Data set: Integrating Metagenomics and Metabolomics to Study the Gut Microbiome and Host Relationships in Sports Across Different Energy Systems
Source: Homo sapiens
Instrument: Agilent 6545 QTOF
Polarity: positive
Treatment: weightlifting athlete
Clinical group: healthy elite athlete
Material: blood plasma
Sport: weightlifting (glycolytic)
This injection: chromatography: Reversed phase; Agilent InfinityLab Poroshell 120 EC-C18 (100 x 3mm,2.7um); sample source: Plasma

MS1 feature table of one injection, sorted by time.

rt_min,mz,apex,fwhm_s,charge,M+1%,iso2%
7.52,830.003,1.6e3,11,-,-,-
7.54,948.368,7.8e3,12,-,-,-
7.54,948.654,4.0e3,12,-,-,-
7.54,805.187,3.1e3,7,-,-,-
7.54,664.163,2.7e3,6,-,-,-
7.54,663.862,2.2e3,11,-,-,-
7.54,919.496,2.2e3,8,-,-,-
7.54,663.763,1.8e3,6,-,-,-
7.54,737.289,1.4e3,5,-,-,-
7.56,829.948,8.9e3,12,-,-,-
7.56,948.225,8.6e3,12,-,-,-
7.56,737.512,7.0e3,9,3,102,-
7.56,737.957,5.2e3,11,-,-,-
7.56,737.402,4.0e3,9,3,177,-
7.56,804.936,3.4e3,11,-,-,-
7.56,919.639,3.0e3,8,-,-,-
7.56,805.061,3.0e3,9,-,-,-
7.56,919.783,2.8e3,13,-,-,-
7.56,830.326,2.5e3,8,-,-,-
7.56,829.753,1.5e3,11,-,-,-
7.56,1072.742,1.5e3,8,3,124,-
7.56,316.249,1.3e3,6,-,-,-
7.56,830.124,1.2e3,7,-,-,-
7.57,829.573,8.8e3,10,2,86,-
7.57,947.939,8.0e3,10,1,18,-
7.57,948.512,6.4e3,8,-,-,-
7.57,919.925,3.2e3,8,-,-,-
7.57,920.068,2.9e3,9,-,-,-
7.57,257.226,2.8e3,4,-,-,-
7.57,664.062,2.7e3,11,-,-,-
7.57,663.961,2.2e3,7,-,-,-
7.57,829.324,1.6e3,12,-,-,-
7.57,920.354,1.4e3,14,-,-,-
7.57,715.836,1.2e3,12,-,-,-
7.57,948.278,1.1e3,11,-,-,-
7.59,948.083,8.2e3,12,-,-,-
7.59,829.447,5.4e3,7,1,35,-
7.59,947.794,5.1e3,9,1,45,-
7.59,804.811,2.8e3,10,2,62,-
7.59,805.437,1.4e3,9,-,-,-
7.61,643.381,2.4e3,3,-,-,-
7.61,920.210,2.2e3,14,-,-,-
7.61,947.649,1.5e3,15,2,83,-
7.61,664.263,1.4e3,17,-,-,-
7.61,98.951,1.3e3,6,-,-,-
7.61,1072.579,1.2e3,9,3,121,-
7.61,715.945,1.2e3,16,-,-,-
7.62,804.685,1.5e3,10,-,-,-
7.62,87.924,1.3e3,18,-,-,-
7.66,209.117,3.5e3,4,-,-,-
7.66,251.128,2.3e3,5,-,-,-
7.66,738.291,1.5e3,11,-,-,-
7.66,99.958,1.4e3,61,-,-,-
7.67,337.253,4.8e3,6,-,-,-
7.67,450.320,1.5e3,6,-,-,-
7.67,201.055,1.5e3,5,-,-,-
7.69,414.300,8.9e3,5,1,29,-
7.69,488.298,8.8e3,4,1,26,-
7.69,432.310,3.6e3,5,1,32,-
7.69,520.235,3.1e3,6,-,-,-
7.69,207.175,2.6e3,24,-,-,-
7.69,339.269,1.2e3,6,-,-,-
7.71,123.116,1.1e3,14,-,-,-
7.72,626.354,4.2e3,4,-,-,-
7.72,266.248,1.5e3,7,-,-,-
7.72,210.186,1.4e3,4,-,-,-
7.72,664.368,1.4e3,8,-,-,-
7.75,97.008,1.2e3,9,-,-,-
7.77,484.290,1.2e3,4,-,-,-
7.80,177.128,4.1e3,4,-,-,-
7.80,149.023,2.8e3,4,-,-,-
7.80,618.385,1.2e3,7,-,-,-
7.84,340.250,2.0e3,5,-,-,-
7.84,361.278,1.2e3,8,-,-,-
7.87,198.185,5.0e3,5,1,20,-
7.87,317.286,4.7e3,4,-,-,-
7.89,275.201,6.2e3,4,1,14,-
7.89,233.190,4.6e3,5,-,-,-
7.89,144.102,1.8e3,6,-,-,-
7.90,316.283,8.6e3,5,-,-,-
7.90,360.275,5.2e3,3,-,-,-
7.90,249.222,2.4e3,14,-,-,-
7.90,115.055,1.2e3,7,-,-,-
7.94,347.221,2.7e3,3,-,-,-
7.97,465.322,3.3e3,3,-,-,-
7.97,281.051,2.3e3,6,-,-,-
7.97,464.283,1.7e3,4,-,-,-
7.97,500.303,1.2e3,4,-,-,-
7.99,107.049,6.0e3,6,1,15,-
7.99,334.123,5.0e3,5,-,-,-
7.99,295.063,3.2e3,4,-,-,-
7.99,318.079,2.4e3,5,-,-,-
7.99,147.081,2.4e3,4,-,-,-
7.99,276.044,1.4e3,3,-,-,-
7.99,261.081,1.3e3,6,-,-,-
7.99,277.052,1.2e3,6,-,-,-
8.00,384.275,3.2e3,3,1,25,-
8.00,293.095,1.4e3,4,-,-,-
8.02,102.091,8.7e3,5,-,-,-
8.02,123.117,1.2e3,21,-,-,-
